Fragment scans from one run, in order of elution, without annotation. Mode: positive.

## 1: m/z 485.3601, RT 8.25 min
strong (>30%): 485.3621
medium (5-30%): 140.0129 145.0113 150.9552 162.0149 187.0358 191.0335 198.1186 333.3322 341.2986 352.7134 367.1957 415.7590 444.2618

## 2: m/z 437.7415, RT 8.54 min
strong (>30%): 211.1345 235.0975
medium (5-30%): 97.0857 184.8899 207.1051 210.1303 212.1399 213.1550 234.0963 244.8851 306.8360 422.1685
weak (<5%): 199.9425 237.1158

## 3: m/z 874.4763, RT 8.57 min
strong (>30%): 211.1347
medium (5-30%): 197.1133 210.1290 212.1384
weak (<5%): 117.9622 209.9921 230.9651 257.1341 271.1616 327.1943 403.1903 547.6269 719.5687 742.3994

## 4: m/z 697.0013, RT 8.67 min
strong (>30%): 117.0895 175.1393 233.1708 313.1977 331.2092 365.0038 389.2438 397.0413 447.3040 458.7584 505.3301 563.3752 621.4200 679.4536

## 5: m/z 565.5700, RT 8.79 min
strong (>30%): 282.2794 310.3120
medium (5-30%): 140.0679 155.0322 184.8856 281.2911 283.2795 299.3132 299.9165 310.9313 311.3117 328.3468 484.6577 563.3334

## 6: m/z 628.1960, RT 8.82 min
strong (>30%): 223.0649 225.0432 285.0114 299.0602 355.0701 356.0696 359.0291
medium (5-30%): 266.9984 283.0397 303.0232 357.0668 361.0248 371.1101 373.0926

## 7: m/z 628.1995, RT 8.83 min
strong (>30%): 223.0656 225.0451 285.0105 299.0597 355.0727 356.0690 359.0293
medium (5-30%): 167.0576 266.9975 281.0478 341.0163 360.0306 373.0801 374.0761

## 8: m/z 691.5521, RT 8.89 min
strong (>30%): 355.2623 373.2729
medium (5-30%): 145.1021 159.1166 165.1302 265.2521 319.2430 337.2516 338.2523 356.2680 374.2767 391.2911
weak (<5%): 147.1170 309.2632

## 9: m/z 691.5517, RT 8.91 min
strong (>30%): 355.2624
medium (5-30%): 145.1016 159.1154 161.1360 213.1651 247.2427 319.2398 337.2547 338.2568 356.2662 357.2647 373.2722 374.2726 391.2835

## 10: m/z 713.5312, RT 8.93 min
strong (>30%): 713.5359
medium (5-30%): 135.1180 173.1143 181.0443 305.0865 315.2376 330.8632 352.2951 415.1827 553.2459 565.1099 586.0541 651.6130 711.5153

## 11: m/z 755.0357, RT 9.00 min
strong (>30%): 117.0888 157.1238 175.1318 233.1745 255.1648 331.2131 371.2460 504.3126 505.3418 563.3798 620.4146 621.4190 622.4374 737.5071

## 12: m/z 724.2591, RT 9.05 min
strong (>30%): 683.2320 684.2354 685.2308
medium (5-30%): 667.2055 669.1964 686.2302
weak (<5%): 102.0735 221.1258 252.9113 279.1136 293.0002 359.0448 493.1618 668.2068

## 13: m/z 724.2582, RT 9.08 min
strong (>30%): 683.2346 684.2388 685.2307
medium (5-30%): 667.2039 669.2025 686.2362
weak (<5%): 140.0657 258.0036 319.1392 399.0714 406.7755 549.2319 627.1671 686.1785

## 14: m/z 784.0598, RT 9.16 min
strong (>30%): 117.0889 175.1395 184.0741 233.1693 331.2086 389.2578 447.2913 505.3351 563.3725 564.3651 679.4661 737.5015
medium (5-30%): 176.1452 448.2972

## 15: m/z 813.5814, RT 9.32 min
strong (>30%): 184.0726 389.2539 505.3297 563.3759 564.3795 621.4123 622.4283 679.4619 795.5380
medium (5-30%): 175.1304 233.1768 447.2941 448.2918 737.5103

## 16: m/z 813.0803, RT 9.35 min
strong (>30%): 117.0923 157.1233 184.0726 233.1733 389.2526 447.2913 448.2890 505.3312 506.3322 563.3812 621.4179 679.4625 737.5113 795.5527

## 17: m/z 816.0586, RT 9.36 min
strong (>30%): 184.0730 816.0612
medium (5-30%): 233.1769 284.8098 389.2528 447.2923 448.2942 505.3364 506.3458 563.3797 621.4169 679.4651 680.4670 737.5171

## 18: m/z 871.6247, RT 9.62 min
strong (>30%): 115.0769 117.0906 186.1278 233.1753 291.2163 389.2514 447.2924 505.3335 563.3782 621.4192 679.4589 737.5022 853.5836
medium (5-30%): 622.4286

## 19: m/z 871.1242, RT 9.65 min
strong (>30%): 117.0918 175.1337 313.1990 331.2065 389.2527 447.2953 505.3349 563.3801 621.4122 679.4609 680.4783 737.5112 795.5383 853.5835

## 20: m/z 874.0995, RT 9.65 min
strong (>30%): 874.1052
medium (5-30%): 157.1238 389.2589 447.2917 505.3362 563.3743 621.4114 622.4298 679.4704 737.5048 738.4994 796.5487 853.5910 854.5731

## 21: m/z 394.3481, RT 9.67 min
strong (>30%): 394.3469
medium (5-30%): 134.0959 322.2531 323.2585
weak (<5%): 109.1000 135.1008 209.1169 251.1625 261.0987 268.1814 321.1656 324.2569 346.1378 355.2507

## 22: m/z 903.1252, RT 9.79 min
strong (>30%): 903.1244
medium (5-30%): 233.1741 389.2568 390.2511 447.2894 505.3346 562.3629 563.3775 621.4199 679.4671 738.4986 795.5421 853.5897 900.6447

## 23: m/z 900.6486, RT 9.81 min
strong (>30%): 157.1260 175.1335 233.1759 291.2151 389.2528 447.2918 505.3373 563.3734 621.4214 679.4619 737.5159 738.4971 795.5348 853.5875

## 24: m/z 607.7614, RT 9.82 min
strong (>30%): 117.0942 184.8930 371.2417 389.2542 447.2934 448.2902 487.3340 505.3343 563.3804
medium (5-30%): 115.0726 233.1786 313.1963 342.2189 506.3405

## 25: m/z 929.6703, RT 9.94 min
strong (>30%): 117.0929 233.1738 389.2503 505.3359 506.3332 563.3743 621.4174 679.4636 737.5040 738.5085 795.5433
medium (5-30%): 447.2938 622.4215 853.5847

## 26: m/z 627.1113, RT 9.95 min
strong (>30%): 389.2519 447.2935 467.3075 505.3396 563.3777 621.4112
medium (5-30%): 175.1312 371.2372 380.2426 380.7534 409.7663 438.2896 496.3333 624.0255

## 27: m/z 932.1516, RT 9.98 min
strong (>30%): 932.1494
medium (5-30%): 177.1135 505.3366 563.3746 564.3801 621.4232 623.4283 679.4598 737.5098 738.5092 795.5569 853.5782 854.5715 912.6356

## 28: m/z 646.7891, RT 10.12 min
strong (>30%): 389.2473 447.2882 505.3390 506.3454 563.3801 621.4192 622.4212
medium (5-30%): 117.0906 175.1335 233.1752 331.2104 409.2683 467.3053 564.3776

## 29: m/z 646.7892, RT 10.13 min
strong (>30%): 175.1360 380.2455 389.2522 447.2923 496.3275 505.3349 563.3787 621.4166
medium (5-30%): 117.0909 331.2090 409.2668 438.2837 506.3401 622.4277

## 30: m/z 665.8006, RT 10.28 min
strong (>30%): 117.0925 313.2010 389.2505 447.2942 467.3049 496.3294 505.3355 563.3706 621.4180
medium (5-30%): 136.0624 284.8158 448.2949 488.3264 661.4528

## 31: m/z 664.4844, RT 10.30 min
strong (>30%): 331.2110 371.2365 438.2870 447.2935 448.2995 505.3348 506.3384 554.3809 563.3799 621.4271
medium (5-30%): 117.0907 389.2492 409.2634 554.8805

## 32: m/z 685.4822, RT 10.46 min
strong (>30%): 175.1327 313.2012 389.2536 438.2838 447.2941 467.3124 496.3286 496.8423 505.3352 525.3500 554.3721 563.3790 621.4289 679.4646

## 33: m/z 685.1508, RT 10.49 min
strong (>30%): 117.0917 175.1301 389.2508 438.2907 447.2931 467.3099 496.3264 505.3363 525.3503 563.3722 564.3781 621.4229 679.4615 680.4699

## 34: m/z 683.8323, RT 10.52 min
strong (>30%): 175.1310 313.2003 389.2501 390.2573 447.2970 448.2994 467.3028 496.3313 505.3405 525.3527 563.3799 621.4246 622.4197 679.4584

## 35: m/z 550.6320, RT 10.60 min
strong (>30%): 550.6295
medium (5-30%): 176.0676 184.8912 216.9232 248.0106 284.8211 296.3459
weak (<5%): 158.0116 196.1496 256.8103 268.1665 315.0807 507.2376 547.3298

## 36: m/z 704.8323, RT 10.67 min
strong (>30%): 389.2524 447.2909 496.3279 505.3372 563.4000 621.4301 622.4268 679.4630
medium (5-30%): 233.1731 331.2113 438.7886 467.3051 525.3480 680.4682

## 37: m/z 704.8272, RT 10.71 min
strong (>30%): 175.1332 389.2493 409.2710 438.2910 447.2920 467.3084 495.2576 505.3295 551.3248 563.3719 607.3919 621.4197 679.4583
medium (5-30%): 313.1932

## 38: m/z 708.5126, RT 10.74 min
strong (>30%): 495.2648 551.3298 552.3364 607.3912 608.3903 663.4548 706.4830
medium (5-30%): 439.2021 496.2739 497.2829 609.4070 664.4508 706.1461 706.8154

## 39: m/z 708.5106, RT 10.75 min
strong (>30%): 495.2674 551.3282 552.3330 607.3911 608.3976 663.4550
medium (5-30%): 439.2006 496.2736 609.4001 664.4558 665.4611 706.1476 706.4842 706.8154

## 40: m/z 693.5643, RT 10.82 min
strong (>30%): 693.5660
medium (5-30%): 132.9869 161.0173 162.0484 175.0316 176.0637 179.0768 190.8966 191.0617 271.0423 285.0156 353.2684 457.2724 691.4985

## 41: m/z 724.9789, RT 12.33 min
strong (>30%): 701.9619 703.9592
medium (5-30%): 582.0148 681.9543 683.9500 684.9592 685.9578 702.9707 704.9629 711.9554
weak (<5%): 637.9499 663.9172 713.9543 724.9818

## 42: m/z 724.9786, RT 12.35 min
strong (>30%): 701.9600 703.9615
medium (5-30%): 582.0144 602.0198 681.9539 683.9510 685.9449 702.9614 711.9568
weak (<5%): 622.0320 637.9382 663.9485 684.9557 703.8857

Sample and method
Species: Mus musculus
MS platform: impact
Sample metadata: health: healthy; method: C18 RP-UHPLC, Bruker Maxis Impact, positive ESI; material: caecum tissue; extract: methanol-water (1:1)
Data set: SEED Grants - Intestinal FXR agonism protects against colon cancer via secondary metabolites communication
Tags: SEED Grants, Mouse, GNPS, Metabolomics
